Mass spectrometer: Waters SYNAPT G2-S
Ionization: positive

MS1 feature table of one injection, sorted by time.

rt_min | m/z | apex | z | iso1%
11.49 | 745.8689 | 1.6e3 | - | -
11.49 | 696.9351 | 1.4e3 | - | -
11.49 | 653.4129 | 1.4e3 | - | -
11.57 | 734.9661 | 1.9e3 | - | -
11.63 | 755.2928 | 2.0e3 | - | -
11.63 | 793.5007 | 1.9e3 | - | -
11.63 | 699.1012 | 1.5e3 | - | -
11.69 | 827.5328 | 2.0e3 | - | -
11.69 | 713.4451 | 1.9e3 | - | -
11.77 | 803.5277 | 9.3e2 | - | -
11.83 | 738.4573 | 1.9e3 | - | -
11.83 | 765.4691 | 1.6e3 | - | -
11.91 | 796.5252 | 1.6e3 | - | -
11.91 | 775.4982 | 1.5e3 | - | -
11.91 | 786.4982 | 1.4e3 | - | -
11.91 | 716.1277 | 1.1e3 | - | -
11.91 | 781.6937 | 9.5e2 | - | -
11.97 | 769.4844 | 2.0e3 | - | -
11.97 | 687.4271 | 1.8e3 | - | -
11.97 | 727.4682 | 1.8e3 | - | -
11.97 | 783.4910 | 1.4e3 | - | -
12.05 | 720.4515 | 1.6e3 | - | -
12.05 | 698.4356 | 1.6e3 | - | -
12.05 | 673.4266 | 1.3e3 | - | -
12.05 | 721.2824 | 1.1e3 | - | -
12.11 | 706.4388 | 1.5e3 | - | -
12.11 | 708.9497 | 1.3e3 | - | -
12.17 | 757.4768 | 2.0e3 | - | -
12.17 | 724.4687 | 1.8e3 | - | -
12.17 | 787.5045 | 1.7e3 | - | -
12.17 | 748.4853 | 1.3e3 | - | -
12.25 | 739.4708 | 1.9e3 | - | -
12.25 | 750.4759 | 1.6e3 | - | -
12.25 | 694.4275 | 1.5e3 | - | -
12.25 | 744.9781 | 1.3e3 | - | -
12.25 | 767.5825 | 1.1e3 | - | -
12.25 | 770.5057 | 9.0e2 | - | -
12.31 | 822.5223 | 1.5e3 | - | -
12.31 | 123.0919 | 1.4e3 | - | -
12.39 | 722.4606 | 1.5e3 | - | -
12.45 | 732.4723 | 1.5e3 | - | -
12.45 | 749.4634 | 1.4e3 | - | -
12.45 | 691.4495 | 1.1e3 | - | -
12.45 | 811.6155 | 1.0e3 | - | -
12.53 | 725.4568 | 1.9e3 | - | -
12.53 | 790.5045 | 1.9e3 | - | -
12.53 | 780.4988 | 1.6e3 | - | -
12.53 | 690.4290 | 1.5e3 | - | -
12.53 | 769.4961 | 1.4e3 | - | -
12.53 | 745.4772 | 1.3e3 | - | -
12.53 | 737.1321 | 9.4e2 | - | -
12.53 | 729.3339 | 8.5e2 | - | -
12.59 | 768.4925 | 1.4e3 | - | -
12.59 | 705.4424 | 1.3e3 | - | -
12.59 | 738.3380 | 1.1e3 | - | -
12.59 | 742.1470 | 1.1e3 | - | -
12.59 | 273.0944 | 8.5e2 | - | -
12.65 | 695.4460 | 1.6e3 | - | -
12.65 | 823.5294 | 1.2e3 | - | -
12.65 | 763.5993 | 1.1e3 | - | -
12.65 | 125.1077 | 9.9e2 | - | -
12.65 | 138.1031 | 9.4e2 | - | -
12.73 | 761.4815 | 1.6e3 | - | -
12.73 | 765.4926 | 1.3e3 | - | -
12.73 | 818.5211 | 1.1e3 | - | -
12.73 | 794.4983 | 1.1e3 | - | -
12.73 | 692.4434 | 9.3e2 | - | -
12.79 | 716.4590 | 1.6e3 | - | -
12.79 | 849.5483 | 1.5e3 | - | -
12.79 | 726.4765 | 1.2e3 | - | -
12.79 | 179.0640 | 1.1e3 | - | -
12.87 | 738.4780 | 1.7e3 | - | -
12.87 | 704.4396 | 1.4e3 | - | -
12.87 | 171.1496 | 1.3e3 | - | -
12.87 | 273.1673 | 1.3e3 | - | -
12.87 | 817.5178 | 1.1e3 | - | -
12.93 | 704.4546 | 1.6e3 | - | -
13.01 | 173.0789 | 1.7e3 | - | -
13.01 | 775.4866 | 1.6e3 | - | -
13.01 | 279.0935 | 1.4e3 | - | -
13.01 | 783.3855 | 1.1e3 | - | -
13.01 | 199.1804 | 8.2e2 | - | -
13.12 | 125.0827 | 1.9e3 | - | -
13.12 | 741.4731 | 1.5e3 | - | -
13.12 | 798.5167 | 1.0e3 | - | -
13.26 | 798.6343 | 1.4e3 | - | -
13.34 | 215.1256 | 2.0e3 | - | -
13.61 | 139.9641 | 7.2e2 | - | -
13.69 | 197.9161 | 1.3e3 | - | -
13.75 | 242.8921 | 1.0e3 | - | -
13.75 | 196.8868 | 9.8e2 | - | -
13.75 | 331.8830 | 6.9e2 | - | -
13.75 | 279.0930 | 6.2e2 | - | -
13.75 | 212.8810 | 5.6e2 | - | -
13.83 | 293.8553 | 1.0e3 | - | -
13.83 | 131.9741 | 5.2e2 | - | -
13.83 | 192.9215 | 5.2e2 | - | -
13.89 | 258.8865 | 1.7e3 | - | -
13.89 | 173.8700 | 7.6e2 | - | -
13.89 | 149.9567 | 6.2e2 | - | -
13.89 | 136.4630 | 4.3e2 | - | -
13.89 | 212.8963 | 3.1e2 | - | -
13.89 | 192.8914 | 2.9e2 | - | -
13.89 | 127.4578 | 2.4e2 | - | -
13.96 | 217.8602 | 1.6e3 | - | -
13.96 | 135.9928 | 1.4e3 | - | -
13.96 | 408.7872 | 7.3e2 | - | -
13.96 | 392.8145 | 6.8e2 | - | -
13.96 | 263.8680 | 6.1e2 | - | -
13.96 | 168.9167 | 5.4e2 | - | -
13.96 | 402.8047 | 5.3e2 | - | -
13.96 | 210.4086 | 4.6e2 | - | -
13.96 | 187.4050 | 3.9e2 | - | -
13.96 | 260.8843 | 3.5e2 | - | -
13.96 | 297.8768 | 3.4e2 | - | -
13.96 | 370.8342 | 3.3e2 | - | -
13.96 | 235.8701 | 3.0e2 | - | -
14.02 | 411.7536 | 1.3e3 | - | -
14.02 | 453.7837 | 8.5e2 | - | -
14.02 | 193.9370 | 4.8e2 | - | -
14.02 | 171.4198 | 4.8e2 | - | -
14.02 | 363.7871 | 4.5e2 | - | -
14.02 | 409.7615 | 4.1e2 | - | -
14.02 | 186.9568 | 4.1e2 | - | -
14.02 | 240.8940 | 4.0e2 | - | -
14.02 | 122.9694 | 3.9e2 | - | -
14.02 | 259.8664 | 3.6e2 | - | -
14.02 | 124.9767 | 3.4e2 | - | -
14.02 | 248.3589 | 3.3e2 | - | -
14.02 | 291.8549 | 2.6e2 | - | -
14.08 | 218.8672 | 1.4e3 | - | -
14.08 | 188.9378 | 1.2e3 | - | -
14.08 | 102.0135 | 1.1e3 | - | -
14.08 | 150.9153 | 1.1e3 | - | -
14.08 | 192.9311 | 8.5e2 | - | -
14.08 | 295.8365 | 8.1e2 | - | -
14.08 | 110.9610 | 6.4e2 | - | -
14.08 | 309.8533 | 5.6e2 | - | -
14.08 | 251.9059 | 5.2e2 | - | -
14.08 | 196.4097 | 4.8e2 | - | -
14.08 | 193.9492 | 4.8e2 | - | -
14.08 | 280.8663 | 3.9e2 | - | -
14.08 | 373.8121 | 3.6e2 | - | -
14.08 | 176.9352 | 2.9e2 | - | -
14.08 | 160.9499 | 2.8e2 | - | -
14.08 | 278.8414 | 2.7e2 | - | -
14.08 | 324.8339 | 2.4e2 | - | -
14.16 | 411.7576 | 1.8e3 | 1 | 43
14.16 | 303.8835 | 1.2e3 | - | -
14.16 | 348.8877 | 1.0e3 | - | -
14.16 | 228.8870 | 5.3e2 | - | -
14.16 | 248.9045 | 3.4e2 | - | -
14.16 | 194.9361 | 3.0e2 | - | -
14.16 | 204.9494 | 2.7e2 | - | -
14.16 | 173.9801 | 2.6e2 | - | -
14.22 | 331.8254 | 3.4e2 | - | -
14.22 | 231.9595 | 3.2e2 | - | -
14.22 | 215.8660 | 3.1e2 | - | -
14.22 | 262.3550 | 3.0e2 | - | -
14.22 | 389.8142 | 2.7e2 | - | -
14.30 | 192.9357 | 7.4e2 | - | -
14.30 | 168.9226 | 6.6e2 | - | -
14.30 | 334.8229 | 4.1e2 | - | -
14.30 | 252.8724 | 3.4e2 | - | -
14.30 | 187.9091 | 2.5e2 | - | -
14.30 | 140.9961 | 2.0e2 | - | -
14.30 | 251.8708 | 1.8e2 | - | -
14.35 | 185.9268 | 6.4e2 | - | -
14.35 | 463.7177 | 5.0e2 | - | -
14.35 | 174.9373 | 4.3e2 | - | -
14.35 | 131.9691 | 4.1e2 | - | -
14.35 | 217.8916 | 2.6e2 | - | -
14.43 | 199.1803 | 4.2e2 | - | -
14.43 | 157.8967 | 2.6e2 | - | -
14.43 | 135.9457 | 2.0e2 | - | -
14.43 | 369.8376 | 1.9e2 | - | -
14.43 | 372.8555 | 1.6e2 | - | -
14.49 | 196.4120 | 4.9e2 | - | -
14.49 | 295.8396 | 4.2e2 | - | -
14.49 | 212.3957 | 2.3e2 | - | -
14.49 | 322.8654 | 2.2e2 | - | -
14.49 | 329.8415 | 2.2e2 | - | -
14.55 | 367.8278 | 1.0e3 | - | -
14.55 | 259.8628 | 2.4e2 | - | -
14.55 | 183.9284 | 2.0e2 | - | -
14.63 | 389.8168 | 2.7e2 | - | -
14.63 | 317.8536 | 2.2e2 | - | -
14.63 | 333.8202 | 2.0e2 | - | -
